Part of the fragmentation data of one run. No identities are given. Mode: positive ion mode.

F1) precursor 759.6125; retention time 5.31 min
184.0733  34
185.0787  3
701.5598  100

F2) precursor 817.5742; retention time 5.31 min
163.1122  3
179.1070  2
203.1422  3
217.1600  18
219.1749  100
260.1666  8
346.1772  26
508.2852  3
526.2943  2
564.3455  91
632.3333  29
688.3975  39
744.4616  21
782.5084  38

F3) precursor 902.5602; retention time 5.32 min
339.2911  5
625.5208  100
885.5475  16

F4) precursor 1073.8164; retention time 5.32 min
540.4973  2
583.2531  7
643.3375  7
664.4684  18
707.5678  5
723.5391  100
724.5444  4
776.5362  3
1073.8131  40

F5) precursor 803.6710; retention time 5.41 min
184.0735  11
219.1748  3
350.1756  3
413.2668  100
620.4762  4
744.4698  5
785.5934  2
786.5060  12
803.6625  40

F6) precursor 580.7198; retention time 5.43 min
88.1117  21
133.0947  7
165.0882  20
165.1022  10
339.0846  12
430.3724  9
430.3979  9
431.3878  100
488.3291  3
507.2714  34
527.5006  60
545.4826  30
563.3306  44
563.4319  35
563.4432  30
563.5103  36
563.5623  14
580.7207  46

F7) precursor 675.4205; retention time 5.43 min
86.0922  1
184.0726  59
521.9819  1
657.5148  2
657.5305  2
675.4258  100

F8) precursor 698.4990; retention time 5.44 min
105.0731  2
119.0854  10
281.0582  1
385.3051  4
413.3370  3
414.2615  2
429.0974  1
515.3763  2
519.3530  2
519.3813  3
533.3895  1
573.1554  1
573.2078  4
639.4570  5
639.4972  3
653.4280  5
653.4534  17
663.2478  8
681.1945  3
698.5021  100

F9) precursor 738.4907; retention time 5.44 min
86.0993  2
88.1172  15
118.1216  9
184.0727  21
476.9896  2
597.4656  23
597.4930  10
721.4267  24
738.4843  100

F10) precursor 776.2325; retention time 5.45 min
147.0666  2
207.0331  3
221.0828  1
223.0635  8
267.0000  9
281.0515  23
297.0829  7
341.0185  20
355.0707  52
371.1020  50
389.1134  4
415.0385  4
429.0893  29
445.1208  29
503.1088  20
519.1382  7
725.1649  1
741.1949  21
776.2329  100

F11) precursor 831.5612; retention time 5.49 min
184.0734  12
185.0724  2
219.1690  3
407.1591  1
413.2780  1
444.2120  1
450.3027  1
503.2781  2
550.3495  1
551.3456  1
551.3721  1
566.4976  1
605.4117  2
606.4332  1
645.4244  2
645.4427  2
646.4164  1
646.4438  13
647.4882  1
648.4757  3
675.4523  1
711.5148  1
711.5355  2
727.5148  5
730.5298  9
749.5562  7
749.5866  2
771.5312  4
771.5652  3
772.4932  1
772.5224  2
773.5525  4
813.6008  6
831.5671  100

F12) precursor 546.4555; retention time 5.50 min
55.0563  4
83.0872  6
100.1122  72
281.0551  3
487.2809  2
511.3478  3
546.4534  100

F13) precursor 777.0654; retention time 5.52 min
73.0482  3
147.0661  4
149.0447  3
207.0333  6
208.0324  3
221.0853  4
223.0639  22
224.0649  8
266.9992  19
268.0002  10
281.0517  50
282.0526  31
297.0830  19
298.0834  13
341.0192  41
342.0186  37
355.0712  83
356.0722  94
371.1025  100
372.1035  95
389.1130  8
390.1151  7
415.0374  7
416.0379  7
429.0901  39
430.0905  58
445.1210  50
446.1219  76
503.1076  23
504.1104  50
519.1437  8
520.1404  20
593.4576  2
726.1660  5
741.1914  2
742.1971  76

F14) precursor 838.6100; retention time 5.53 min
184.0733  12
577.5137  3
578.5270  9
694.4584  2
753.5185  9
780.5541  100
820.5821  2
820.6324  3
838.6086  30

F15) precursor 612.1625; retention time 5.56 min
207.0318  11
223.0632  21
265.0191  2
266.9973  8
281.0508  56
297.0818  29
299.0599  6
355.0708  65
371.1028  14
373.0798  5
400.9922  4
415.0326  2
487.0570  3
489.0655  2
505.0850  5
595.1363  25
612.1628  100

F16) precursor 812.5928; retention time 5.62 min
184.0733  17
627.5340  2
752.5234  6
754.5388  70
794.6080  21
812.6025  100

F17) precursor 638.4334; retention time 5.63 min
88.1132  23
223.0526  1
241.1909  1
271.2073  2
279.1148  2
335.1813  2
453.1208  2
509.1867  8
565.2476  7
621.3086  42
638.4321  100

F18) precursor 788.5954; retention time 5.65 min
184.0728  18
701.5574  3
730.5385  100
788.5871  62

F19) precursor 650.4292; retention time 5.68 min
100.1137  13
184.0832  4
339.2947  2
563.4093  10
615.4761  7
615.5023  7
650.4361  100

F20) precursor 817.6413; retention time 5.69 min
184.0729  18
217.1584  3
219.1746  14
235.1649  2
576.2606  4
688.3891  4
730.5367  100
744.4566  3
758.5466  4
759.5660  22
782.5106  2
817.6394  7

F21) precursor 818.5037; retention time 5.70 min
162.9558  2
184.0737  5
219.1703  2
220.1761  1
457.2345  1
516.3143  1
577.2744  1
635.4396  2
689.3878  1
717.5952  2
730.5347  5
730.5962  1
731.5382  30
745.4915  1
759.4425  14
759.5717  1
760.5591  2
760.5893  3
800.5344  2
801.5088  1
801.5647  1
818.5101  100

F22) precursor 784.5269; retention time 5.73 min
184.0742  100
185.0768  14
186.0791  6
203.1413  5
219.1739  97
780.5683  9

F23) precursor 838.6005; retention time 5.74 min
184.0737  12
780.5526  100
838.6080  26

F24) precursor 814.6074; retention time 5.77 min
184.0732  14
756.5535  100
814.6038  26

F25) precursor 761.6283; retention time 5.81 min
184.0732  25
703.5745  100
761.6202  18

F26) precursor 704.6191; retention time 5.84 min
86.0984  3
125.0010  7
184.0736  100
185.0767  43
686.5689  12
702.3331  4

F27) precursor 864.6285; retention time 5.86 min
184.0736  10
806.5687  100
864.6223  25

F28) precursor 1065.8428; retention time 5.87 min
104.1122  4
184.0718  10
542.4766  3
666.4898  12
703.5729  100
725.5573  58
756.5662  2
778.5454  4
780.5729  7
782.5596  15
782.5991  4
802.4977  2
803.5576  2
804.5662  6
805.5513  5
806.5550  6
806.6152  3
828.5561  3
1065.8403  91

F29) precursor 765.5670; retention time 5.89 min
184.0734  35
185.0761  3
337.2770  6
338.2721  7
542.4952  4
543.4833  6
580.5320  3
580.5491  8
621.4789  3
622.5008  4
623.4911  2
623.5142  5
624.5074  100
666.4769  13
667.4877  2
706.5308  4
707.5162  8
707.5425  43
725.5540  23
726.5622  22
730.5616  3
731.5301  2
745.4703  7
745.5212  2
746.4503  4
756.5441  19
757.5489  21
763.1141  3

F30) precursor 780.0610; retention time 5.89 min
184.0736  100
596.4589  5
596.4802  6
720.4639  14
756.5416  4
757.5504  3
778.0504  5
778.5359  5

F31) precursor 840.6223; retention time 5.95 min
184.0733  13
782.5684  100
840.6159  26

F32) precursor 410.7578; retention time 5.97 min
86.0989  5
162.9459  4
163.0157  6
317.1765  8
319.1957  100
321.2028  3
342.1825  3
343.1935  8
345.2118  10
393.3071  2
410.7633  39

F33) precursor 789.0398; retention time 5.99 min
184.0735  9
478.3317  4
479.3350  1
500.3157  3
501.3159  1
502.3271  6
503.3321  3
504.3463  1
508.3343  1
524.3110  1
529.5190  1
550.3299  1
573.4905  2
599.5005  5
600.4881  1
600.5076  2
603.5331  4
605.5067  2
647.5002  3
647.9176  1
660.9108  1
729.5069  6
729.5922  1
730.5894  11
754.2211  1
768.2076  1
768.8684  1
769.2260  1
775.0555  1
775.5532  1
777.1931  1
781.0496  1
781.5656  1
786.5246  1
787.0571  1
789.0415  100

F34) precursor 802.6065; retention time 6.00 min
184.0729  38
219.1747  28
220.1778  12
597.4846  9
619.4678  100
743.4611  98
744.5542  99
785.5231  7

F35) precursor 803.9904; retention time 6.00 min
146.9840  12
184.0733  49
185.0764  6
219.1802  8
413.2593  11
505.3468  8
526.3118  6
595.4689  6
598.4868  11
599.4941  18
603.5261  17
603.5526  9
619.4748  6
620.4669  51
621.4862  81
645.4765  10
646.4944  9
692.4830  6
719.4503  8
743.4689  34
744.4629  46
744.5308  9
745.4810  100
745.5578  57
745.5901  11
751.5720  18
752.5685  11
753.5726  10
769.4920  8
770.4771  11
772.5044  9
773.9940  8
778.5271  54
778.5624  6
779.5355  50
786.5722  13

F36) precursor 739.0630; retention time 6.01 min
146.9822  6
184.0666  3
184.0803  5
478.3213  11
504.3390  3
523.5396  3
529.5084  3
542.4913  32
543.4920  17
549.4818  3
549.5011  6
550.4951  6
556.5175  29
568.5049  18
569.5012  14
597.4809  10
597.5008  13
598.4843  6
611.9120  6
666.4869  40
667.4529  5
667.4714  5
667.4954  5
680.4838  3
680.5045  42
684.4665  3
692.4828  7
692.5098  23
693.5060  22
725.5529  100
726.5264  5
726.5580  53
727.5689  14

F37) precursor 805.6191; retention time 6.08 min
146.9827  1
184.0731  32
599.4939  1
600.5064  2
621.4637  1
621.4892  3
622.4871  18
645.4723  1
645.4991  2
745.4785  2
746.4813  20
769.4545  1
782.5704  12
802.9918  1
805.6176  100

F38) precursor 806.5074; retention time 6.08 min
86.0985  4
125.0006  10
184.0737  100
184.8564  3
184.9631  5
185.1686  3
478.3307  2
496.3414  6
550.3314  4
623.5059  3
803.9995  21

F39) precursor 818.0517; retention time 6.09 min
184.0739  28
550.3262  4
551.3386  2
645.4796  16
646.4697  3
646.4920  11
759.5726  8
759.6074  3
769.4793  17
770.4881  13
805.5759  4
806.5710  81
807.5686  100
809.5843  4
818.0636  27

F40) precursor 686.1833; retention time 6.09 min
207.0324  6
223.0629  14
266.9968  9
281.0516  34
297.0842  12
341.0188  9
355.0695  79
371.1005  43
373.0838  5
429.0867  17
447.1028  2
669.1583  3
686.1815  100

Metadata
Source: Rattus norvegicus
Study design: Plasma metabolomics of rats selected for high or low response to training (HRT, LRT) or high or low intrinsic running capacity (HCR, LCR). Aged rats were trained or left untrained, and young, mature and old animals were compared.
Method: RP LC-QTOF
Material: plasma
Study: Metabolomics Workbench ST000759 - GNPS - Age and exercise effect on metabolomics in rats
Keywords: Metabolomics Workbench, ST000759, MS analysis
